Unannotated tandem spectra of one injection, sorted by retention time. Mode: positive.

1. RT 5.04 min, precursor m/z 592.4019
peak_mz = { 245.137, 439.271, 227.130, 557.296, 417.246, 399.235, 527.347, 277.215, 229.140, 213.108, 539.282, 262.145, 199.098, 153.055 };
relInt = { 100, 75, 68, 42, 38, 37, 33, 32, 32, 31, 30, 28, 26, 25 };

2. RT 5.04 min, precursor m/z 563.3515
peak_mz = { 563.353, 561.346, 560.363, 524.374, 518.202, 561.260, 356.142, 267.170, 159.064, 201.162, 514.443, 433.192, 545.180, 253.140 };
relInt = { 100, 37, 22, 20, 16, 16, 15, 15, 14, 14, 14, 14, 14, 14 };

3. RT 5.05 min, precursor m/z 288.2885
peak_mz = { 288.293, 269.137, 220.936, 95.084, 106.086, 125.029, 271.054, 261.135, 252.989, 229.146, 228.196, 199.123, 253.213, 249.183 };
relInt = { 100, 59, 52, 45, 43, 43, 43, 42, 39, 36, 35, 32, 29, 28 };

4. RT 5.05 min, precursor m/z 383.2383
peak_mz = { 125.094, 206.129, 184.141, 155.110, 173.064, 292.195, 331.193, 279.192, 269.052, 289.178, 352.404, 181.130, 193.121, 334.894 };
relInt = { 100, 67, 66, 54, 50, 48, 46, 45, 44, 44, 43, 42, 42, 38 };

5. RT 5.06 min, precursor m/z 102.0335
peak_mz = { 97.028, 79.018, 88.025, 100.032 };
relInt = { 100, 54, 53, 36 };

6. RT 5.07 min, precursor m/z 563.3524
peak_mz = { 561.336, 377.229, 563.350, 119.086, 213.097, 561.166, 152.942, 333.175, 237.074, 505.317, 169.104, 184.071, 230.071, 499.338 };
relInt = { 100, 57, 51, 42, 40, 39, 37, 37, 36, 36, 36, 35, 35, 34 };

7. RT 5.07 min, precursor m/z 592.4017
peak_mz = { 399.241, 539.354, 227.126, 189.112, 417.250, 245.141, 317.223, 326.165, 397.166, 221.072, 344.213, 177.115, 123.112, 215.994 };
relInt = { 100, 55, 50, 40, 36, 32, 31, 30, 27, 27, 26, 26, 25, 25 };

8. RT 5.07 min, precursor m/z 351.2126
peak_mz = { 159.102, 351.210, 147.127, 183.102, 83.050, 276.158, 155.103, 330.174, 187.134, 199.067, 257.157, 141.125, 195.140, 203.055 };
relInt = { 100, 97, 56, 53, 49, 46, 45, 45, 43, 42, 38, 37, 37, 37 };

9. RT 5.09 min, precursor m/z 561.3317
peak_mz = { 561.336, 387.237, 415.225, 213.111, 125.103, 175.097, 355.214, 268.058, 517.261, 558.308, 189.115, 373.225, 559.320, 131.087 };
relInt = { 100, 89, 81, 53, 52, 51, 50, 48, 45, 45, 44, 44, 43, 41 };

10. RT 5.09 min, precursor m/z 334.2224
peak_mz = { 251.208, 147.077, 151.111, 80.947, 171.106, 185.160, 300.190, 192.163, 160.102, 251.234, 280.243, 196.141, 279.255, 306.144 };
relInt = { 100, 69, 68, 67, 60, 59, 59, 57, 53, 50, 50, 49, 49, 49 };

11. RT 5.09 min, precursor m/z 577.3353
peak_mz = { 577.331, 401.213, 575.303, 369.225, 401.062, 561.347, 373.209, 119.095, 355.205, 521.356, 171.101, 199.100, 97.099, 359.225 };
relInt = { 100, 80, 59, 56, 48, 48, 47, 46, 46, 46, 43, 41, 40, 39 };

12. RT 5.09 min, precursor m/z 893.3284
peak_mz = { 177.054, 137.057, 325.109, 494.234, 355.115, 456.273, 120.089, 151.074, 205.043, 263.185, 201.055, 315.120, 396.034, 301.097 };
relInt = { 100, 51, 43, 37, 34, 32, 31, 31, 31, 30, 29, 29, 27, 26 };

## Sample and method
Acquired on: maXis
Study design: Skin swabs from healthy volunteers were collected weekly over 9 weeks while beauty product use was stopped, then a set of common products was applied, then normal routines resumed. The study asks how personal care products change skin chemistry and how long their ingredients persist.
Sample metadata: run type: blank; method: C18 positive ESI, maXis Q-TOF
Project: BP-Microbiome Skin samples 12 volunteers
